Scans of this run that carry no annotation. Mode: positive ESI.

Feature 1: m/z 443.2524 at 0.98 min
59.0622,24
119.0853,4
147.1147,2
371.3261,1
371.3377,2
389.3421,15
390.3425,2
398.2038,3
407.3529,7
425.3340,1
426.3021,3
443.2552,100

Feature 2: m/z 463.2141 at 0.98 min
59.0625,14
257.0375,4
271.2024,2
345.2315,2
365.1225,4
371.3359,2
381.1118,11
399.3243,3
409.3178,3
417.3351,3
422.1671,7
427.3133,3
427.3308,6
445.3327,13
446.1758,4
446.2447,5
446.2681,7
463.2144,100

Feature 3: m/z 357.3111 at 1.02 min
59.0622,86
88.1143,6
102.1256,5
227.0501,13
228.0493,6
239.1298,6
283.1143,13
284.1096,37
284.1287,7
322.2469,4
322.2685,9
339.0068,4
339.1809,16
340.1774,47
340.3686,5
357.3099,100

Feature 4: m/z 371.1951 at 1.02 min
59.0626,76
157.0972,5
185.1324,4
268.2646,12
275.2773,4
315.1356,8
371.1956,100

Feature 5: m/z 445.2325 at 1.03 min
59.0626,15
119.0826,2
119.1009,1
133.0952,1
185.1196,1
259.2095,1
391.2881,1
391.3550,2
392.3189,1
409.3561,1
410.3362,2
427.3220,2
427.3343,1
428.2004,2
428.2169,5
428.3307,2
429.1087,1
445.2357,100

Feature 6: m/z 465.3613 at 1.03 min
59.0651,5
133.0667,5
277.2114,5
279.2348,4
305.2384,4
315.2243,8
331.2696,6
349.0957,4
397.2077,4
401.3384,11
405.1661,21
405.2273,4
411.3128,7
411.3364,12
429.3337,44
447.3481,53
448.3038,18
465.3546,100

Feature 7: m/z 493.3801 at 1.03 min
59.0612,19
184.0668,10
271.0909,6
335.1213,32
431.2896,10
433.2009,11
439.3451,20
447.3587,10
457.3671,49
458.2548,5
458.3349,8
475.3758,15
475.3920,61
476.2391,11
476.2699,5
476.2991,8
484.8528,5
493.3850,100

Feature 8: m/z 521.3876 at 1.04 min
88.1117,5
119.0809,4
159.1378,9
207.1764,6
347.2944,11
354.1819,8
459.1526,4
486.3419,4
503.3213,10
503.4200,19
504.2330,100
512.8672,20

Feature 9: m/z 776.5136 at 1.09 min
229.1440,8
257.1725,5
274.2718,6
315.2131,4
485.3029,9
513.3382,7
571.3810,6
683.4398,6
741.4743,64
759.5146,5
776.5184,100

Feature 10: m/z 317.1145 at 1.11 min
81.0741,1
95.0873,1
109.1004,1
141.1290,1
236.2464,3
246.2268,3
246.2380,1
256.9565,2
256.9717,1
264.2405,5
281.2195,1
281.2447,2
282.2498,26
299.2653,1
300.2590,14
317.1147,100

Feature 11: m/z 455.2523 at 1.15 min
59.0628,39
401.3407,4
419.3515,4
420.3082,3
437.3619,4
438.3327,2
455.2541,100

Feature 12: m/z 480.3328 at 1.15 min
167.9926,11
175.0127,10
247.2118,5
291.2286,13
379.1552,6
399.3248,10
408.7445,10
420.1918,13
420.2176,6
427.3061,11
427.3373,11
444.3816,16
445.3253,36
445.3533,11
463.2330,28
463.3393,33
471.8174,18
480.3265,100

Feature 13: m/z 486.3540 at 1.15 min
71.0619,4
88.1132,34
279.2374,3
299.1600,3
391.3528,4
397.3384,4
399.2524,4
405.3711,18
415.3575,27
433.3649,27
433.3943,4
451.3385,6
451.3729,23
469.1783,4
469.2756,12
469.3493,4
469.3820,33
486.3522,100

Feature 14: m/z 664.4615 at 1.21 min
184.0712,3
218.9741,2
274.2710,2
309.1989,3
507.2168,3
532.2845,3
561.1982,5
566.3107,11
566.3428,3
582.2904,20
590.3307,2
604.2574,6
611.4397,3
647.4113,8
647.4352,3
647.4569,2
647.4756,2
664.4569,100

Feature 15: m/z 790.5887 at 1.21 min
171.0949,2
229.1427,1
274.2659,2
329.2367,1
427.2946,2
441.2733,2
485.3288,2
491.3851,2
499.3311,3
499.3610,2
513.3430,2
527.3593,4
585.3994,1
697.4843,2
755.4772,9
755.5131,12
773.5435,4
790.5831,100

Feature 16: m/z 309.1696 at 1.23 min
59.0617,7
89.0608,6
105.0723,10
109.1033,12
133.0645,100
134.0898,5
151.0704,7
151.0977,10
152.1035,7
159.1169,13
187.1110,6
221.1217,7
231.1018,50
249.1114,32
291.0895,12
291.2368,19
291.3352,5
292.2552,51

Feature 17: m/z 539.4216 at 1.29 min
104.1087,14
279.2276,19
319.1954,10
375.3575,16
391.3546,11
394.2986,12
405.3722,14
455.1760,10
467.3843,10
468.3857,11
486.3990,23
502.3499,12
503.4051,52
504.4053,72
504.4412,13
521.4163,100
522.4155,15
522.4299,11

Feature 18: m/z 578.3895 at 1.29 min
184.0725,11
502.3283,5
520.3386,100
578.3920,19

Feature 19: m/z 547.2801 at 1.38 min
59.0628,10
119.0853,3
121.0654,2
124.9990,2
133.0855,2
184.0717,41
185.0761,11
186.0736,3
248.2066,3
291.2353,4
292.2327,3
403.2289,2
404.2343,6
408.2000,2
529.3434,11
530.2564,3
530.3730,33
547.2786,100

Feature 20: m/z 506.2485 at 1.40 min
105.0695,16
249.1138,14
365.2671,16
369.1714,12
489.2282,100

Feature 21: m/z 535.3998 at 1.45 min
162.9558,4
255.1549,2
283.1847,2
339.2513,14
475.1477,1
475.1649,1
475.2138,4
475.2399,2
476.2264,27
499.3826,2
500.3788,3
517.3784,4
517.3979,3
518.3922,5
533.6193,1
535.3951,100

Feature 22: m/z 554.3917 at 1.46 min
184.0727,31
496.3387,100
519.4028,6
554.3912,23

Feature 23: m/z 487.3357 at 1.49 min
263.1592,6
264.2378,4
292.2306,5
321.2518,6
368.3614,13
392.3675,7
406.3810,6
410.3635,5
416.3594,40
434.3728,58
452.3783,12
469.3978,5
470.3909,100
487.3412,81

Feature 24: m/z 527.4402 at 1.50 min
59.0628,19
104.1064,1
184.0714,1
468.2890,1
474.3729,1
491.3153,1
509.2920,2
509.3136,1
527.4399,100

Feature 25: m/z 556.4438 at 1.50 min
89.0607,3
133.0863,7
177.1107,5
327.2024,2
371.2268,33
379.2889,2
391.3537,4
405.3754,2
467.3958,2
485.3987,2
497.3413,3
498.3452,13
503.4086,13
521.4202,42
539.4265,23
556.4417,100

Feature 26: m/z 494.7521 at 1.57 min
109.1030,13
184.0692,35
184.0797,12
435.1824,54
441.3489,36
458.3758,37
476.2293,28
476.3556,28
476.3718,100
477.2247,56
477.3491,99
477.3782,9
477.3912,28

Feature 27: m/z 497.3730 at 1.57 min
86.0972,4
104.1074,23
105.1103,7
124.9999,8
184.0731,100
185.0762,38
314.2769,8
479.3329,68
495.7632,5

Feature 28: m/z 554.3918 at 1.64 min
184.0727,12
478.3285,8
496.3389,100
554.3924,15

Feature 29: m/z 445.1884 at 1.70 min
59.0628,4
147.1181,2
177.0634,1
205.0431,1
215.1425,3
223.0484,9
241.0623,2
257.0294,5
271.2068,4
279.1178,4
297.1329,1
333.0629,5
333.0849,2
335.1797,4
389.1278,24
392.3262,1
427.3185,4
445.1915,100

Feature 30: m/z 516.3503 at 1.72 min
359.2042,5
457.2903,5
499.3253,100

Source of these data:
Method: reversed-phase LC-MS positive mode QTOF
Run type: pooled QC
Study: Metabolomics Workbench ST000743 - GNPS - Metabolomics of bariatric weight loss
